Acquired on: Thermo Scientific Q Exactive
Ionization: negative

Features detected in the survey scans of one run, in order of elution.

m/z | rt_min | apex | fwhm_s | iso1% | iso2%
97.029 | 8.68 | 4.2e4 | 57 | - | -
367.106 | 8.68 | 4.2e4 | 11 | - | -
117.035 | 8.68 | 4.2e4 | 14 | - | -
390.144 | 8.71 | 3.2e5 | 10 | 22 | -
249.049 | 8.71 | 3.2e5 | 20 | 14 | -
329.151 | 8.71 | 3.1e5 | 13 | 23 | -
74.024 | 8.71 | 2.0e5 | 24 | - | -
280.012 | 8.71 | 1.8e5 | 17 | - | -
391.125 | 8.71 | 1.0e5 | 13 | - | -
550.149 | 8.71 | 1.0e5 | 11 | - | -
385.070 | 8.71 | 9.7e4 | 13 | - | -
127.040 | 8.71 | 9.1e4 | 146 | - | -
183.102 | 8.71 | 8.6e4 | 124 | - | -
122.025 | 8.71 | 8.1e4 | 107 | - | -
379.044 | 8.71 | 8.0e4 | 11 | - | -
412.125 | 8.71 | 7.8e4 | 14 | - | -
130.066 | 8.71 | 6.9e4 | 14 | - | -
200.048 | 8.71 | 6.4e4 | 7 | - | -
385.108 | 8.71 | 6.3e4 | 13 | - | -
278.000 | 8.71 | 6.2e4 | 13 | - | -
577.204 | 8.71 | 5.7e4 | 10 | - | -
157.077 | 8.71 | 5.6e4 | 17 | - | -
180.067 | 8.71 | 5.3e4 | 36 | - | -
89.926 | 8.71 | 4.7e4 | 7 | - | -
105.979 | 8.71 | 4.3e4 | 8 | - | -
411.141 | 8.71 | 3.9e4 | 17 | - | -
387.065 | 8.71 | 3.7e4 | 8 | - | -
132.868 | 8.73 | 4.3e5 | 41 | - | -
260.059 | 8.73 | 3.7e5 | 14 | 17 | -
119.050 | 8.73 | 3.5e5 | 14 | 9 | -
199.170 | 8.73 | 3.2e5 | 362 | 15 | -
118.066 | 8.73 | 3.1e5 | 15 | - | -
125.900 | 8.73 | 2.9e5 | 21 | - | -
143.071 | 8.73 | 2.1e5 | 116 | - | -
125.899 | 8.73 | 2.0e5 | 20 | - | -
253.033 | 8.73 | 1.8e5 | 26 | - | -
165.143 | 8.73 | 1.8e5 | 13 | - | -
130.060 | 8.73 | 1.6e5 | 117 | - | -
146.061 | 8.73 | 1.3e5 | 14 | - | -
262.049 | 8.73 | 1.2e5 | 18 | - | -
328.078 | 8.73 | 1.1e5 | 21 | - | -
117.054 | 8.73 | 9.0e4 | 14 | - | -
302.106 | 8.73 | 8.2e4 | 14 | - | -
297.243 | 8.73 | 6.4e4 | 7 | - | -
433.135 | 8.73 | 5.8e4 | 15 | - | -
136.862 | 8.73 | 5.8e4 | 18 | - | -
158.939 | 8.73 | 5.8e4 | 20 | - | -
341.031 | 8.73 | 5.6e4 | 17 | - | -
427.119 | 8.73 | 4.9e4 | 13 | - | -
250.981 | 8.73 | 4.6e4 | 21 | - | -
227.080 | 8.73 | 4.4e4 | 7 | - | -
101.040 | 8.73 | 4.3e4 | 17 | - | -
162.056 | 8.73 | 4.2e4 | 24 | - | -
98.949 | 8.73 | 4.2e4 | 117 | - | -
149.061 | 8.73 | 3.9e4 | 28 | - | -
92.034 | 8.75 | 3.8e5 | 35 | - | -
322.061 | 8.75 | 3.3e5 | 17 | 13 | -
146.046 | 8.75 | 2.9e5 | 8 | - | -
222.030 | 8.75 | 2.9e5 | 18 | 12 | 33
134.865 | 8.75 | 2.7e5 | 21 | - | -
134.866 | 8.75 | 2.0e5 | 38 | - | -
140.963 | 8.75 | 1.7e5 | 31 | - | -
127.897 | 8.75 | 1.1e5 | 18 | - | -
238.040 | 8.75 | 1.0e5 | 23 | - | -
232.069 | 8.75 | 8.0e4 | 28 | - | -
538.193 | 8.75 | 5.8e4 | 8 | - | -
449.084 | 8.75 | 5.1e4 | 14 | - | -
120.987 | 8.75 | 4.5e4 | 51 | - | -
218.999 | 8.75 | 4.5e4 | 27 | - | -
552.145 | 8.75 | 4.4e4 | 8 | - | -
116.934 | 8.75 | 4.3e4 | 15 | - | -
160.936 | 8.75 | 4.1e4 | 14 | - | -
216.901 | 8.75 | 4.0e4 | 53 | - | -
409.091 | 8.75 | 4.0e4 | 8 | - | -
306.083 | 8.78 | 1.8e5 | 21 | - | -
136.863 | 8.78 | 1.2e5 | 33 | - | -
145.050 | 8.78 | 8.3e4 | 20 | - | -
457.097 | 8.78 | 6.7e4 | 17 | - | -
155.071 | 8.78 | 5.8e4 | 68 | - | -
205.072 | 8.78 | 4.6e4 | 8 | - | -
165.050 | 8.78 | 4.2e4 | 21 | - | -
213.150 | 8.78 | 4.2e4 | 13 | - | -
135.971 | 8.80 | 1.7e5 | 89 | - | -
582.199 | 8.80 | 4.8e4 | 10 | - | -
262.023 | 8.80 | 3.9e4 | 17 | - | -
73.029 | 8.82 | 4.1e5 | 24 | - | -
164.002 | 8.82 | 2.3e5 | 13 | - | -
225.064 | 8.82 | 1.6e5 | 7 | - | -
189.070 | 8.82 | 1.2e5 | 10 | - | -
102.020 | 8.82 | 1.1e5 | 21 | - | -
310.029 | 8.82 | 1.0e5 | 26 | - | -
248.973 | 8.82 | 9.6e4 | 121 | - | -
352.039 | 8.82 | 8.1e4 | 16 | - | -
146.989 | 8.82 | 5.7e4 | 10 | - | -
219.077 | 8.82 | 5.0e4 | 21 | - | -
362.054 | 8.82 | 4.8e4 | 17 | - | -
141.071 | 8.85 | 1.7e5 | 24 | - | -
72.009 | 8.85 | 1.4e5 | 13 | - | -
233.057 | 8.85 | 9.2e4 | 14 | - | -
147.102 | 8.85 | 7.1e4 | 13 | - | -
168.030 | 8.85 | 4.2e4 | 37 | - | -
121.072 | 8.85 | 3.9e4 | 30 | - | -
217.105 | 8.85 | 3.8e4 | 58 | - | -
219.007 | 8.87 | 4.9e4 | 50 | - | -
190.026 | 8.87 | 3.8e4 | 21 | - | -
137.036 | 8.89 | 1.5e5 | 17 | - | -
115.007 | 8.89 | 8.6e4 | 121 | - | -
93.046 | 8.89 | 5.6e4 | 13 | - | -
327.995 | 8.89 | 3.9e4 | 18 | - | -
112.986 | 8.94 | 2.8e5 | 118 | - | -
183.005 | 8.94 | 9.9e4 | 122 | - | -
94.005 | 8.94 | 9.6e4 | 118 | - | -
260.083 | 8.94 | 6.7e4 | 24 | - | -
299.006 | 8.94 | 6.7e4 | 50 | - | -
197.020 | 8.94 | 5.5e4 | 14 | - | -
175.996 | 8.94 | 4.6e4 | 17 | - | -
158.989 | 8.94 | 3.8e4 | 18 | - | -
246.981 | 8.97 | 9.0e4 | 20 | - | -
228.932 | 8.97 | 8.9e4 | 11 | - | -
180.926 | 8.97 | 5.7e4 | 14 | - | -
203.030 | 8.97 | 3.8e4 | 23 | - | -
240.964 | 8.97 | 3.7e4 | 9 | - | -
130.134 | 8.99 | 2.8e5 | 6 | - | -
188.939 | 8.99 | 7.7e4 | 16 | - | -
123.989 | 8.99 | 6.9e4 | 14 | - | -
176.984 | 8.99 | 6.6e4 | 16 | - | -
270.942 | 8.99 | 5.0e4 | 11 | - | -
190.051 | 8.99 | 4.1e4 | 41 | - | -
132.982 | 9.01 | 1.6e5 | 51 | - | -
121.072 | 9.01 | 3.7e4 | 18 | - | -
242.078 | 9.04 | 2.6e5 | 11 | 23 | -
196.073 | 9.04 | 6.5e4 | 121 | - | -
207.077 | 9.04 | 6.3e4 | 14 | - | -
213.015 | 9.04 | 4.6e4 | 35 | - | -
110.036 | 9.04 | 4.1e4 | 18 | - | -
130.070 | 9.06 | 4.2e5 | 10 | - | -
113.061 | 9.06 | 1.7e5 | 6 | - | -
411.107 | 9.06 | 9.5e4 | 7 | - | -
126.020 | 9.06 | 6.6e4 | 27 | - | -
78.919 | 9.06 | 3.9e4 | 114 | - | -
179.038 | 9.08 | 4.2e5 | 127 | - | -
317.148 | 9.08 | 1.6e5 | 14 | - | -
265.075 | 9.08 | 1.5e5 | 169 | - | -
169.087 | 9.08 | 1.3e5 | 202 | - | -
185.118 | 9.08 | 9.0e4 | 127 | - | -
114.020 | 9.08 | 8.8e4 | 207 | - | -
421.226 | 9.08 | 6.1e4 | 8 | - | -
295.166 | 9.08 | 5.3e4 | 7 | - | -
246.066 | 9.11 | 3.2e5 | 15 | - | -
281.248 | 9.11 | 2.7e5 | 20 | - | -
357.109 | 9.11 | 2.6e5 | 14 | 27 | -
113.061 | 9.11 | 2.2e5 | 15 | - | -
246.028 | 9.11 | 2.1e5 | 14 | - | -
204.055 | 9.11 | 2.0e5 | 17 | - | -
359.150 | 9.11 | 1.6e5 | 11 | - | -
317.139 | 9.11 | 1.4e5 | 10 | - | -
276.044 | 9.11 | 1.3e5 | 20 | - | -
323.157 | 9.11 | 1.2e5 | 14 | - | -
190.043 | 9.11 | 1.1e5 | 15 | - | -
343.172 | 9.11 | 1.1e5 | 11 | - | -
318.055 | 9.11 | 7.4e4 | 15 | - | -
121.014 | 9.11 | 7.2e4 | 11 | - | -
310.042 | 9.11 | 7.2e4 | 10 | - | -
161.036 | 9.11 | 7.2e4 | 91 | - | -
87.020 | 9.11 | 6.1e4 | 7 | - | -
248.057 | 9.11 | 5.3e4 | 11 | - | -
214.070 | 9.13 | 3.4e5 | 15 | - | -
188.046 | 9.13 | 3.1e5 | 14 | - | -
317.102 | 9.13 | 2.0e5 | 11 | - | -
171.103 | 9.13 | 2.0e5 | 207 | - | -
448.196 | 9.13 | 1.8e5 | 10 | - | -
253.217 | 9.13 | 1.8e5 | 22 | - | -
199.055 | 9.13 | 1.1e5 | 32 | - | -
325.184 | 9.13 | 1.1e5 | 18 | - | -
269.249 | 9.13 | 1.0e5 | 24 | - | -
138.987 | 9.13 | 1.0e5 | 15 | - | -
450.191 | 9.13 | 1.0e5 | 7 | - | -
319.097 | 9.13 | 8.9e4 | 11 | - | -
299.138 | 9.13 | 8.9e4 | 8 | - | -
365.167 | 9.13 | 8.6e4 | 11 | - | -
134.894 | 9.13 | 7.2e4 | 6 | - | -
381.116 | 9.13 | 6.1e4 | 7 | - | -
250.112 | 9.13 | 6.1e4 | 11 | - | -
193.096 | 9.13 | 5.4e4 | 7 | - | -
272.099 | 9.15 | 3.4e5 | 15 | 8 | -
112.052 | 9.15 | 3.0e5 | 7 | - | -
252.083 | 9.15 | 2.6e5 | 14 | - | -
215.065 | 9.15 | 1.8e5 | 25 | - | -
241.217 | 9.15 | 1.3e5 | 183 | - | -
389.128 | 9.15 | 1.0e5 | 10 | - | -
339.200 | 9.15 | 8.0e4 | 11 | - | -
307.047 | 9.15 | 6.5e4 | 17 | - | -
71.013 | 9.15 | 6.2e4 | 7 | - | -
232.979 | 9.15 | 5.6e4 | 14 | - | -
73.029 | 9.18 | 3.7e5 | 7 | - | -
228.064 | 9.18 | 1.8e5 | 15 | - | -
85.029 | 9.18 | 1.6e5 | 230 | - | -
294.094 | 9.18 | 1.3e5 | 14 | - | -
136.863 | 9.18 | 1.3e5 | 7 | - | -
268.122 | 9.18 | 1.1e5 | 15 | - | -
265.148 | 9.18 | 9.2e4 | 17 | - | -
269.212 | 9.18 | 9.1e4 | 51 | - | -
89.926 | 9.18 | 7.9e4 | 17 | - | -
115.921 | 9.18 | 5.9e4 | 11 | - | -
248.023 | 9.18 | 5.6e4 | 11 | - | -
131.042 | 9.20 | 4.0e5 | 14 | - | -
215.129 | 9.20 | 6.4e4 | 18 | - | -
227.075 | 9.20 | 5.3e4 | 10 | - | -
155.108 | 9.20 | 5.1e4 | 146 | - | -
114.936 | 9.20 | 4.2e4 | 13 | - | -
130.066 | 9.22 | 1.5e5 | 18 | - | -
243.062 | 9.22 | 8.1e4 | 10 | - | -
130.115 | 9.22 | 6.3e4 | 15 | - | -
288.155 | 9.22 | 5.4e4 | 28 | - | -
267.233 | 9.22 | 4.2e4 | 20 | - | -
140.963 | 9.25 | 1.5e5 | 21 | - | -
221.093 | 9.25 | 1.0e5 | 11 | - | -
122.022 | 9.25 | 8.0e4 | 25 | - | -
126.020 | 9.25 | 6.3e4 | 14 | - | -
151.061 | 9.25 | 6.3e4 | 85 | - | -
165.056 | 9.25 | 5.2e4 | 13 | - | -
332.145 | 9.27 | 3.5e5 | 31 | - | -
141.071 | 9.27 | 1.2e5 | 7 | - | -
213.186 | 9.27 | 8.7e4 | 61 | - | -
162.056 | 9.27 | 4.9e4 | 13 | - | -
145.070 | 9.27 | 4.8e4 | 71 | - | -
271.228 | 9.27 | 4.1e4 | 10 | - | -
176.983 | 9.29 | 8.9e4 | 8 | - | -
218.093 | 9.29 | 8.5e4 | 69 | - | -
165.019 | 9.32 | 6.8e4 | 21 | - | -
148.952 | 9.32 | 5.3e4 | 31 | - | -
222.937 | 9.32 | 4.5e4 | 32 | - | -
180.041 | 9.32 | 4.1e4 | 30 | - | -
213.013 | 9.32 | 4.1e4 | 27 | - | -
136.016 | 9.32 | 3.8e4 | 18 | - | -
73.029 | 9.34 | 4.1e5 | 17 | 5 | -
126.905 | 9.34 | 4.0e5 | 31 | - | -
112.052 | 9.36 | 2.9e5 | 11 | - | -
92.034 | 9.36 | 2.7e5 | 14 | - | -
180.926 | 9.36 | 7.7e4 | 21 | - | -
286.974 | 9.36 | 7.0e4 | 23 | - | -
246.898 | 9.36 | 5.4e4 | 17 | - | -
156.965 | 9.36 | 4.8e4 | 20 | - | -
328.984 | 9.36 | 3.9e4 | 24 | - | -
112.986 | 9.41 | 2.8e5 | 23 | - | -
71.013 | 9.41 | 7.4e4 | 24 | - | -
157.098 | 9.44 | 1.8e5 | 13 | - | -
181.009 | 9.46 | 3.4e5 | 96 | - | -
134.894 | 9.46 | 2.7e5 | 17 | - | -
162.960 | 9.46 | 2.4e5 | 23 | - | -
228.932 | 9.46 | 1.6e5 | 17 | - | -
270.942 | 9.46 | 1.0e5 | 24 | - | -
123.989 | 9.46 | 8.3e4 | 18 | - | -
294.904 | 9.46 | 6.2e4 | 14 | - | -
256.995 | 9.46 | 5.3e4 | 21 | - | -
310.935 | 9.46 | 4.7e4 | 10 | - | -
222.915 | 9.46 | 3.8e4 | 10 | - | -
204.971 | 9.48 | 2.3e5 | 70 | - | -
136.892 | 9.48 | 9.8e4 | 20 | - | -
240.964 | 9.48 | 4.2e4 | 18 | - | -
207.945 | 9.51 | 4.3e4 | 18 | - | -
116.928 | 9.53 | 3.9e5 | 85 | - | -
140.963 | 9.53 | 1.5e5 | 10 | - | -
92.975 | 9.53 | 7.0e4 | 27 | - | -
219.077 | 9.55 | 1.0e5 | 20 | - | -
265.148 | 9.55 | 8.6e4 | 20 | - | -
235.072 | 9.55 | 8.1e4 | 20 | - | -
130.061 | 9.55 | 7.5e4 | 11 | - | -
159.102 | 9.55 | 5.6e4 | 13 | - | -
127.989 | 9.55 | 5.2e4 | 14 | - | -
131.042 | 9.58 | 2.5e5 | 18 | - | -
293.176 | 9.58 | 1.3e5 | 24 | - | -
99.047 | 9.58 | 6.3e4 | 24 | - | -
342.016 | 9.58 | 5.6e4 | 20 | - | -
150.017 | 9.58 | 5.1e4 | 14 | - | -
80.917 | 9.58 | 4.6e4 | 14 | - | -
73.029 | 9.60 | 3.9e5 | 11 | - | -
227.202 | 9.60 | 2.1e5 | 190 | - | -
276.044 | 9.60 | 1.9e5 | 14 | - | -
131.071 | 9.60 | 1.2e5 | 7 | - | -
138.987 | 9.60 | 1.0e5 | 17 | - | -
120.020 | 9.60 | 9.6e4 | 17 | - | -
299.138 | 9.60 | 7.3e4 | 10 | - | -
307.047 | 9.60 | 7.3e4 | 17 | - | -
389.128 | 9.60 | 6.3e4 | 13 | - | -
370.080 | 9.60 | 5.7e4 | 18 | - | -
134.024 | 9.60 | 5.3e4 | 32 | - | -
319.097 | 9.60 | 5.2e4 | 14 | - | -
227.075 | 9.60 | 4.3e4 | 14 | - | -
145.041 | 9.60 | 4.2e4 | 21 | - | -
179.038 | 9.62 | 4.1e5 | 58 | - | -
272.099 | 9.62 | 3.0e5 | 20 | 15 | 16
214.070 | 9.62 | 2.9e5 | 13 | - | -
188.046 | 9.62 | 2.6e5 | 18 | - | -
252.083 | 9.62 | 2.3e5 | 14 | - | -
246.028 | 9.62 | 1.8e5 | 18 | - | -
228.064 | 9.62 | 1.7e5 | 15 | - | -
204.055 | 9.62 | 1.5e5 | 21 | - | -
448.196 | 9.62 | 1.4e5 | 7 | - | -
317.139 | 9.62 | 1.1e5 | 13 | - | -
318.055 | 9.62 | 8.6e4 | 14 | - | -
115.921 | 9.62 | 7.0e4 | 8 | - | -
248.024 | 9.62 | 6.0e4 | 17 | - | -
297.153 | 9.62 | 5.5e4 | 25 | - | -
381.116 | 9.62 | 4.7e4 | 7 | - | -
268.122 | 9.65 | 1.9e5 | 13 | - | -
359.150 | 9.65 | 1.3e5 | 14 | - | -
151.040 | 9.65 | 1.3e5 | 247 | - | -
323.156 | 9.65 | 9.9e4 | 10 | - | -
136.863 | 9.65 | 9.6e4 | 11 | - | -
279.233 | 9.65 | 6.7e4 | 13 | - | -
365.167 | 9.65 | 6.6e4 | 11 | - | -
174.056 | 9.65 | 6.5e4 | 17 | - | -
128.082 | 9.65 | 6.0e4 | 24 | - | -
165.041 | 9.65 | 6.0e4 | 4 | - | -
284.268 | 9.67 | 1.8e5 | 31 | - | -
317.102 | 9.67 | 1.6e5 | 13 | - | -
120.016 | 9.67 | 1.2e5 | 18 | - | -
343.172 | 9.67 | 1.1e5 | 11 | - | -
95.025 | 9.67 | 1.1e5 | 145 | - | -
294.094 | 9.67 | 1.0e5 | 17 | - | -
89.926 | 9.67 | 7.4e4 | 20 | - | -
204.913 | 9.67 | 6.8e4 | 50 | - | -
310.042 | 9.67 | 6.0e4 | 11 | - | -
114.936 | 9.67 | 5.7e4 | 17 | - | -
459.125 | 9.67 | 4.5e4 | 6 | - | -
131.138 | 9.69 | 2.8e5 | 10 | - | -
246.066 | 9.69 | 2.4e5 | 18 | - | -
134.866 | 9.69 | 1.5e5 | 22 | - | -
250.112 | 9.69 | 7.5e4 | 13 | - | -
127.897 | 9.69 | 7.1e4 | 27 | - | -
190.043 | 9.69 | 7.0e4 | 18 | - | -
199.134 | 9.69 | 6.4e4 | 20 | - | -
198.075 | 9.69 | 6.0e4 | 11 | - | -
294.010 | 9.69 | 4.6e4 | 10 | - | -
114.936 | 9.69 | 3.7e4 | 27 | - | -
105.038 | 9.72 | 3.5e5 | 27 | - | -
109.041 | 9.72 | 9.6e4 | 261 | - | -
147.946 | 9.72 | 5.8e4 | 17 | - | -
112.052 | 9.74 | 3.1e5 | 15 | - | -
122.033 | 9.74 | 2.2e5 | 278 | - | -
328.069 | 9.74 | 8.3e4 | 14 | - | -
145.050 | 9.74 | 6.7e4 | 6 | - | -
312.038 | 9.74 | 5.6e4 | 8 | - | -
282.252 | 9.74 | 4.8e4 | 51 | - | -
354.102 | 9.74 | 4.8e4 | 13 | - | -
136.040 | 9.76 | 5.1e4 | 40 | - | -
289.080 | 9.76 | 4.6e4 | 24 | - | -
335.999 | 9.76 | 3.7e4 | 11 | - | -
143.991 | 9.79 | 1.2e5 | 37 | - | -
150.002 | 9.79 | 1.1e5 | 273 | - | -
175.984 | 9.79 | 8.3e4 | 37 | - | -
101.981 | 9.79 | 5.9e4 | 70 | - | -
141.092 | 9.79 | 5.6e4 | 108 | - | -
215.129 | 9.79 | 5.2e4 | 13 | - | -
146.046 | 9.79 | 5.1e4 | 24 | - | -
105.979 | 9.79 | 4.1e4 | 17 | - | -
128.072 | 9.81 | 1.1e5 | 86 | - | -
121.072 | 9.81 | 4.3e4 | 48 | - | -
133.050 | 9.83 | 1.4e5 | 31 | - | -
143.021 | 9.83 | 1.2e5 | 174 | - | -
159.085 | 9.83 | 8.4e4 | 51 | - | -
158.939 | 9.83 | 7.8e4 | 16 | - | -
157.070 | 9.83 | 4.5e4 | 37 | - | -
228.932 | 9.86 | 1.5e5 | 43 | - | -
301.120 | 9.86 | 8.5e4 | 13 | - | -
294.904 | 9.86 | 4.7e4 | 41 | - | -
213.015 | 9.86 | 4.2e4 | 26 | - | -
149.024 | 9.88 | 4.4e4 | 33 | - | -
105.038 | 9.93 | 3.3e5 | 43 | - | -
112.052 | 9.93 | 2.8e5 | 61 | - | -
148.101 | 9.93 | 2.1e5 | 11 | - | -
141.070 | 9.93 | 1.7e5 | 40 | - | -
149.043 | 9.93 | 1.2e5 | 32 | - | -
100.040 | 9.93 | 1.1e5 | 33 | - | -
270.039 | 9.93 | 6.7e4 | 17 | - | -
207.999 | 9.93 | 5.1e4 | 17 | - | -
336.011 | 9.93 | 3.8e4 | 20 | - | -
105.989 | 9.95 | 3.7e5 | 138 | - | -
232.026 | 9.95 | 7.5e4 | 23 | - | -
126.031 | 9.95 | 6.2e4 | 111 | - | -
149.041 | 9.95 | 5.8e4 | 23 | - | -
144.030 | 9.98 | 2.4e5 | 34 | - | -
290.056 | 9.98 | 7.9e4 | 21 | - | -
222.012 | 9.98 | 6.8e4 | 26 | - | -
294.001 | 9.98 | 6.7e4 | 17 | - | -
236.992 | 9.98 | 5.0e4 | 30 | - | -
244.032 | 9.98 | 4.7e4 | 20 | - | -
140.963 | 10.00 | 1.6e5 | 9 | - | -
319.077 | 10.00 | 1.4e5 | 16 | - | -
188.036 | 10.00 | 1.3e5 | 34 | - | -
264.022 | 10.00 | 5.9e4 | 19 | - | -
216.902 | 10.00 | 4.3e4 | 14 | - | -
147.986 | 10.02 | 1.9e5 | 13 | - | -
223.020 | 10.02 | 1.5e5 | 62 | - | -
206.002 | 10.02 | 1.2e5 | 21 | - | -
126.020 | 10.02 | 1.1e5 | 33 | - | -
202.026 | 10.05 | 2.3e5 | 62 | 20 | -
236.971 | 10.05 | 1.8e5 | 38 | - | -
324.006 | 10.05 | 1.5e5 | 19 | - | -
